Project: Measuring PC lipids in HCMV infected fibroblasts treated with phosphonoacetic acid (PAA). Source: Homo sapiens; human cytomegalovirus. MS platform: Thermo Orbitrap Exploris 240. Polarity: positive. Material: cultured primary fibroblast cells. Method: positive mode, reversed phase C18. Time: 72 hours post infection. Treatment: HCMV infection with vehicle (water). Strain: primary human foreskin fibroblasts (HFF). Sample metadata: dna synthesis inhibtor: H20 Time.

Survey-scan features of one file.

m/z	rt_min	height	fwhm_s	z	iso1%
505.309	5.16	1.4e5	9	-	-
408.788	5.16	1.3e5	15	-	-
662.262	5.16	1.2e5	8	-	-
434.339	5.16	1.1e5	13	-	-
743.543	5.18	6.9e5	8	1	45
470.811	5.18	2.2e5	10	-	-
489.241	5.18	1.7e5	11	-	-
379.014	5.18	1.6e5	7	-	-
415.237	5.18	1.5e5	4	-	-
374.307	5.18	1.4e5	8	-	-
472.455	5.18	9.0e4	13	-	-
348.311	5.20	8.1e5	8	1	28
379.263	5.20	2.8e5	6	-	-
304.261	5.20	1.9e5	7	-	-
404.374	5.20	1.5e5	8	-	-
682.328	5.20	8.8e4	7	-	-
628.498	5.20	7.0e4	7	-	-
418.389	5.21	2.0e5	8	-	-
642.515	5.21	1.7e5	8	-	-
337.271	5.21	1.7e5	12	-	-
265.253	5.23	1.5e5	7	-	-
598.489	5.23	1.5e5	9	-	-
420.332	5.23	1.1e5	7	-	-
682.465	5.23	1.1e5	10	-	-
511.847	5.24	1.9e5	6	-	-
573.900	5.24	1.4e5	27	-	-
534.355	5.24	9.5e4	6	-	-
321.315	5.24	9.2e4	13	-	-
550.387	5.26	4.5e5	10	1	29
357.384	5.26	9.1e4	26	-	-
325.271	5.26	8.6e4	7	-	-
554.463	5.28	1.4e5	8	-	-
230.211	5.28	1.1e5	30	-	-
570.457	5.28	1.1e5	8	-	-
854.499	5.28	7.0e4	5	-	-
650.438	5.28	6.5e4	8	-	-
539.551	5.31	1.4e5	31	-	-
357.300	5.31	1.0e5	9	-	-
411.308	5.31	8.8e4	7	-	-
464.431	5.32	5.7e5	7	1	32
429.298	5.32	4.9e5	8	1	24
478.446	5.32	4.1e5	8	1	45
379.282	5.32	3.5e5	10	-	-
335.222	5.32	1.0e5	27	-	-
407.333	5.32	9.5e4	8	-	-
236.173	5.32	8.9e4	11	-	-
532.436	5.32	6.7e4	6	-	-
408.368	5.34	6.3e5	7	1	30
696.481	5.34	3.6e5	7	1	38
466.329	5.34	2.4e5	8	1	33
270.279	5.34	1.8e5	8	-	-
303.225	5.34	1.3e5	24	-	-
510.436	5.34	1.3e5	5	-	-
664.456	5.34	1.1e5	18	-	-
803.601	5.34	1.1e5	6	1	50
850.511	5.34	1.0e5	13	-	-
248.025	5.34	9.5e4	10	-	-
297.279	5.34	6.6e4	12	-	-
439.320	5.36	1.8e5	6	-	-
659.482	5.36	1.4e5	9	2	114
681.996	5.36	1.4e5	5	-	-
472.455	5.36	1.2e5	7	-	-
433.367	5.36	1.0e5	5	-	-
288.922	5.36	9.1e4	47	-	-
458.420	5.36	7.8e4	9	-	-
311.179	5.37	1.8e5	12	-	-
446.888	5.37	1.1e5	13	-	-
279.249	5.37	8.4e4	17	-	-
383.313	5.39	4.6e5	6	1	24
637.468	5.39	2.2e5	8	-	-
491.457	5.39	1.4e5	8	-	-
269.248	5.39	1.0e5	15	-	-
466.410	5.39	7.5e4	5	-	-
628.195	5.40	2.9e5	6	1	54
327.289	5.42	3.0e5	6	-	-
345.300	5.42	2.6e5	8	-	-
615.455	5.42	2.3e5	8	2	49
369.298	5.42	1.9e5	5	-	-
383.256	5.42	9.2e4	4	-	-
417.357	5.44	2.7e5	7	-	-
722.497	5.44	2.3e5	9	-	-
476.431	5.44	2.1e5	9	-	-
317.241	5.44	2.0e5	23	-	-
434.384	5.44	1.7e5	7	-	-
362.326	5.44	1.0e5	16	-	-
566.888	5.44	8.3e4	13	-	-
510.392	5.45	2.8e5	8	-	-
593.442	5.45	2.1e5	9	-	-
518.478	5.45	1.6e5	5	-	-
294.939	5.45	1.5e5	13	-	-
490.446	5.45	1.4e5	7	-	-
504.462	5.45	1.4e5	4	-	-
356.909	5.45	1.3e5	38	-	-
343.368	5.45	1.2e5	22	-	-
606.469	5.45	1.1e5	7	-	-
690.470	5.45	1.0e5	11	-	-
1180.803	5.45	7.2e4	6	-	-
534.473	5.47	5.0e5	6	1	25
1138.755	5.47	4.9e5	7	1	72
450.379	5.47	3.5e5	5	-	-
